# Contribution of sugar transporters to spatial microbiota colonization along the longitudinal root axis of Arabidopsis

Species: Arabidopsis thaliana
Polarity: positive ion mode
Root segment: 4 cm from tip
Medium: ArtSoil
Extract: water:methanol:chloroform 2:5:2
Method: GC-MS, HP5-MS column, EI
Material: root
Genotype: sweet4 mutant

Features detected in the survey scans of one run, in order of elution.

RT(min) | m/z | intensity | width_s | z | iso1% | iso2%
8.21 | 96.0 | 2.3e3 | 2 | - | - | -
8.21 | 181.0 | 1.5e3 | 2 | - | - | -
8.22 | 259.0 | 1.4e3 | 2 | - | - | -
8.22 | 221.0 | 3.1e3 | 1 | 1 | 20 | 20
8.23 | 65.0 | 2.6e3 | 3 | - | - | -
8.23 | 98.0 | 2.4e3 | 2 | - | - | -
8.25 | 144.0 | 1.7e3 | 2 | - | - | -
8.26 | 248.0 | 2.6e3 | 2 | 1 | 22 | -
8.27 | 88.0 | 4.2e3 | 1 | - | - | -
8.27 | 102.0 | 1.7e3 | 2 | - | - | -
8.28 | 145.1 | 4.0e3 | 2 | - | - | -
8.28 | 61.0 | 2.2e3 | 2 | - | - | -
8.28 | 101.0 | 7.3e3 | 2 | - | - | -
8.28 | 180.1 | 6.9e3 | 2 | - | - | -
8.28 | 191.1 | 6.5e3 | 2 | 1 | 17 | -
8.28 | 106.0 | 3.9e3 | 2 | - | - | -
8.28 | 100.1 | 4.8e3 | 2 | - | - | -
8.28 | 89.0 | 3.2e3 | 2 | - | - | -
8.28 | 205.1 | 2.3e3 | 1 | - | - | -
8.28 | 95.0 | 2.2e3 | 2 | - | - | -
8.31 | 231.0 | 1.5e3 | 2 | 1 | 21 | -
8.32 | 98.1 | 3.3e3 | 3 | - | - | -
8.32 | 89.2 | 1.6e3 | 2 | - | - | -
8.32 | 195.0 | 1.5e3 | 1 | - | - | -
8.32 | 228.0 | 9.7e3 | 1 | 1 | 22 | 6
8.32 | 194.0 | 5.0e3 | 1 | - | - | -
8.32 | 193.0 | 1.4e3 | 2 | - | - | -
8.33 | 189.0 | 1.5e3 | 1 | - | - | -
8.33 | 226.9 | 2.0e3 | 2 | - | - | -
8.33 | 210.9 | 2.0e3 | 2 | 1 | 18 | -
8.33 | 336.0 | 8.4e3 | 1 | 1 | 22 | 12
8.33 | 241.0 | 4.3e3 | 1 | - | - | -
8.33 | 243.1 | 2.2e3 | 1 | - | - | -
8.33 | 225.0 | 1.7e3 | 1 | - | - | -
8.34 | 242.0 | 5.6e3 | 2 | - | - | -
8.36 | 113.1 | 5.4e3 | 2 | - | - | -
8.36 | 144.0 | 1.9e3 | 2 | - | - | -
8.37 | 217.0 | 5.5e3 | 1 | 1 | 24 | 11
8.40 | 140.1 | 2.8e3 | 2 | - | - | -
8.40 | 114.0 | 1.7e3 | 2 | - | - | -
8.42 | 142.0 | 1.3e3 | 3 | - | - | -
8.42 | 128.0 | 8.8e3 | 2 | - | - | -
8.42 | 143.0 | 2.6e3 | 2 | - | - | -
8.42 | 209.0 | 1.8e3 | 1 | 1 | 20 | -
8.42 | 105.1 | 1.1e4 | 2 | - | - | -
8.42 | 159.1 | 9.3e3 | 2 | - | - | -
8.42 | 64.0 | 7.3e3 | 2 | - | - | -
8.42 | 133.0 | 7.3e3 | 2 | - | - | -
8.42 | 129.1 | 7.0e3 | 2 | - | - | -
8.42 | 145.0 | 5.7e3 | 2 | - | - | -
8.42 | 160.1 | 3.2e3 | 1 | - | - | -
8.42 | 104.0 | 2.7e3 | 2 | - | - | -
8.42 | 102.0 | 2.2e3 | 2 | - | - | -
8.42 | 89.0 | 2.1e3 | 2 | - | - | -
8.43 | 103.0 | 6.3e3 | 3 | - | - | -
8.43 | 118.1 | 4.3e3 | 2 | - | - | -
8.43 | 63.0 | 2.6e3 | 2 | - | - | -
8.45 | 116.0 | 8.3e3 | 3 | - | - | -
8.45 | 113.1 | 5.3e3 | 3 | - | - | -
8.45 | 144.0 | 1.7e3 | 3 | - | - | -
8.45 | 132.1 | 1.1e4 | 2 | - | - | -
8.45 | 99.1 | 9.0e3 | 2 | - | - | -
8.45 | 70.1 | 8.0e3 | 2 | - | - | -
8.45 | 141.1 | 6.1e3 | 2 | - | - | -
8.45 | 140.1 | 2.6e3 | 2 | - | - | -
8.45 | 146.1 | 2.4e3 | 5 | - | - | -
8.45 | 112.1 | 2.2e3 | 2 | - | - | -
8.45 | 155.1 | 5.0e3 | 2 | 1 | 18 | -
8.45 | 83.0 | 3.2e3 | 2 | - | - | -
8.46 | 84.1 | 7.9e3 | 2 | - | - | -
8.46 | 97.1 | 3.8e3 | 2 | - | - | -
8.46 | 183.0 | 1.5e3 | 2 | - | - | -
8.46 | 129.0 | 6.4e3 | 2 | - | - | -
8.46 | 67.0 | 2.7e3 | 3 | - | - | -
8.46 | 157.0 | 2.1e3 | 2 | - | - | -
8.46 | 154.1 | 1.4e3 | 2 | - | - | -
8.46 | 173.0 | 1.5e3 | 2 | - | - | -
8.48 | 136.0 | 1.5e3 | 2 | - | - | -
8.49 | 314.0 | 1.3e3 | 1 | 1 | 32 | -
8.49 | 98.0 | 3.3e3 | 2 | - | - | -
8.49 | 125.1 | 2.8e3 | 2 | - | - | -
8.50 | 171.1 | 3.8e3 | 2 | 1 | 20 | -
8.50 | 211.1 | 2.7e3 | 2 | 1 | 25 | 16
8.50 | 205.0 | 1.8e3 | 1 | - | - | -
8.52 | 186.0 | 2.1e3 | 2 | 1 | 21 | -
8.53 | 165.0 | 2.8e3 | 1 | 1 | 15 | -
8.57 | 114.0 | 3.2e3 | 1 | - | - | -
8.57 | 188.0 | 1.7e3 | 2 | - | - | -
8.57 | 133.0 | 8.1e3 | 2 | - | - | -
8.57 | 262.1 | 5.4e3 | 2 | 1 | 28 | 15
8.57 | 101.0 | 2.9e3 | 2 | - | - | -
8.57 | 102.0 | 2.0e3 | 2 | - | - | -
8.57 | 172.0 | 2.6e3 | 2 | - | - | -
8.57 | 189.1 | 2.3e3 | 2 | - | - | -
8.57 | 144.0 | 1.7e3 | 2 | - | - | -
8.58 | 259.0 | 4.4e3 | 1 | 1 | 28 | 18
8.58 | 128.1 | 3.3e3 | 1 | - | - | -
8.58 | 87.0 | 3.1e3 | 2 | - | - | -
8.58 | 89.0 | 1.7e3 | 2 | - | - | -
8.59 | 180.0 | 2.5e3 | 2 | - | - | -
8.59 | 271.0 | 1.3e3 | 2 | - | - | -
8.61 | 201.1 | 2.0e3 | 2 | - | - | -
8.62 | 158.1 | 1.2e4 | 1 | - | - | -
8.63 | 258.0 | 1.6e3 | 2 | 1 | 27 | 29
8.64 | 70.1 | 1.1e4 | 2 | - | - | -
8.64 | 82.0 | 2.1e3 | 3 | - | - | -
8.64 | 99.1 | 1.2e4 | 1 | - | - | -
8.64 | 113.1 | 1.1e4 | 2 | 1 | 14 | -
8.64 | 84.1 | 1.0e4 | 2 | - | - | -
8.64 | 126.1 | 9.4e3 | 3 | - | - | -
8.64 | 155.1 | 8.0e3 | 1 | - | - | -
8.64 | 173.1 | 5.8e3 | 2 | - | - | -
8.64 | 83.1 | 5.5e3 | 2 | - | - | -
8.64 | 128.1 | 5.3e3 | 2 | - | - | -
8.64 | 156.1 | 4.9e3 | 2 | 1 | 21 | -
8.64 | 112.1 | 4.7e3 | 2 | - | - | -
8.64 | 98.0 | 3.4e3 | 3 | - | - | -
8.64 | 169.1 | 3.2e3 | 3 | - | - | -
8.64 | 97.0 | 2.5e3 | 2 | - | - | -
8.64 | 111.0 | 2.4e3 | 3 | - | - | -
8.64 | 68.1 | 2.4e3 | 2 | - | - | -
8.64 | 141.1 | 2.0e3 | 2 | - | - | -
8.64 | 66.9 | 1.9e3 | 8 | - | - | -
8.64 | 174.0 | 1.5e3 | 2 | - | - | -
8.65 | 140.0 | 1.6e3 | 1 | - | - | -
8.65 | 154.0 | 1.4e3 | 2 | - | - | -
8.65 | 203.0 | 1.1e4 | 1 | - | - | -
8.65 | 129.0 | 1.0e4 | 2 | - | - | -
8.65 | 101.0 | 7.0e3 | 2 | - | - | -
8.65 | 217.1 | 6.1e3 | 2 | - | - | -
8.65 | 293.1 | 3.8e3 | 1 | - | - | -
8.65 | 88.0 | 2.4e3 | 2 | - | - | -
8.65 | 295.1 | 1.8e3 | 1 | - | - | -
8.65 | 294.0 | 1.5e3 | 1 | - | - | -
8.66 | 116.0 | 8.8e3 | 2 | - | - | -
8.66 | 104.0 | 8.5e3 | 2 | - | - | -
8.66 | 175.0 | 7.3e3 | 2 | - | - | -
8.66 | 373.1 | 6.5e3 | 1 | 1 | 33 | 18
8.66 | 287.0 | 5.3e3 | 1 | 1 | 17 | -
8.66 | 106.0 | 4.1e3 | 2 | - | - | -
8.66 | 143.0 | 2.7e3 | 2 | - | - | -
8.66 | 92.9 | 2.2e3 | 3 | - | - | -
8.66 | 197.0 | 1.1e4 | 1 | 1 | 15 | -
8.66 | 61.0 | 1.1e4 | 2 | 1 | 8 | 21
8.66 | 107.0 | 1.1e4 | 2 | - | - | -
8.66 | 89.0 | 8.7e3 | 2 | - | - | -
8.66 | 145.0 | 8.6e3 | 2 | - | - | -
8.66 | 120.0 | 7.5e3 | 2 | - | - | -
8.66 | 176.0 | 5.8e3 | 2 | - | - | -
8.66 | 91.0 | 4.7e3 | 2 | - | - | -
8.66 | 297.0 | 4.6e3 | 1 | - | - | -
8.66 | 102.0 | 4.5e3 | 2 | - | - | -
8.66 | 164.0 | 3.7e3 | 1 | - | - | -
8.66 | 89.8 | 3.6e3 | 1 | - | - | -
8.66 | 237.0 | 2.9e3 | 1 | - | - | -
8.66 | 159.0 | 2.8e3 | 2 | - | - | -
8.66 | 241.0 | 2.5e3 | 2 | 1 | 19 | -
8.66 | 252.0 | 1.9e3 | 2 | - | - | -
8.66 | 92.0 | 1.5e3 | 2 | - | - | -
8.66 | 311.0 | 1.5e3 | 1 | - | - | -
8.66 | 178.0 | 9.7e3 | 2 | - | - | -
8.66 | 239.0 | 8.4e3 | 2 | 1 | 24 | -
8.66 | 161.0 | 7.7e3 | 2 | - | - | -
8.66 | 387.1 | 3.4e3 | 1 | 1 | 28 | 27
8.66 | 96.0 | 2.3e3 | 3 | - | - | -
8.66 | 108.9 | 2.1e3 | 2 | - | - | -
8.66 | 162.0 | 2.0e3 | 2 | - | - | -
8.66 | 215.0 | 1.9e3 | 2 | 1 | 20 | -
8.66 | 296.1 | 1.3e3 | 2 | - | - | -
8.66 | 281.0 | 1.3e3 | 4 | - | - | -
8.67 | 108.0 | 1.4e3 | 2 | - | - | -
8.67 | 265.0 | 1.4e3 | 2 | - | - | -
8.68 | 280.0 | 1.8e3 | 2 | - | - | -
8.70 | 224.0 | 3.9e3 | 2 | - | - | -
8.70 | 254.0 | 3.1e3 | 2 | - | - | -
8.70 | 238.0 | 2.8e3 | 1 | - | - | -
8.71 | 217.1 | 1.9e3 | 2 | - | - | -
8.71 | 286.0 | 4.0e3 | 1 | 1 | 26 | 8
8.72 | 144.1 | 4.5e3 | 2 | - | - | -
8.73 | 141.1 | 1.8e3 | 2 | - | - | -
8.73 | 116.0 | 1.1e4 | 2 | - | - | -
8.73 | 99.1 | 4.9e3 | 3 | - | - | -
8.73 | 115.0 | 3.8e3 | 2 | - | - | -
8.73 | 113.1 | 3.6e3 | 2 | - | - | -
8.73 | 61.0 | 2.9e3 | 2 | - | - | -
8.73 | 142.0 | 2.8e3 | 2 | - | - | -
8.73 | 156.0 | 1.3e3 | 3 | - | - | -
8.74 | 145.0 | 2.8e3 | 2 | - | - | -
8.75 | 155.0 | 7.2e3 | 2 | - | - | -
8.76 | 181.0 | 8.5e3 | 2 | 1 | 13 | -
8.76 | 162.9 | 3.3e3 | 1 | - | - | -
8.76 | 143.0 | 2.7e3 | 2 | - | - | -
8.76 | 136.9 | 2.4e3 | 2 | 1 | 18 | -
8.76 | 164.9 | 1.4e3 | 2 | - | - | -
8.78 | 228.0 | 1.8e3 | 1 | - | - | -
8.78 | 68.0 | 2.5e3 | 2 | - | - | -
8.78 | 211.1 | 5.2e3 | 2 | 1 | 24 | 10
8.78 | 280.0 | 1.5e3 | 2 | - | - | -
8.78 | 236.0 | 1.4e3 | 2 | - | - | -
8.79 | 265.0 | 2.3e3 | 1 | 1 | 16 | -
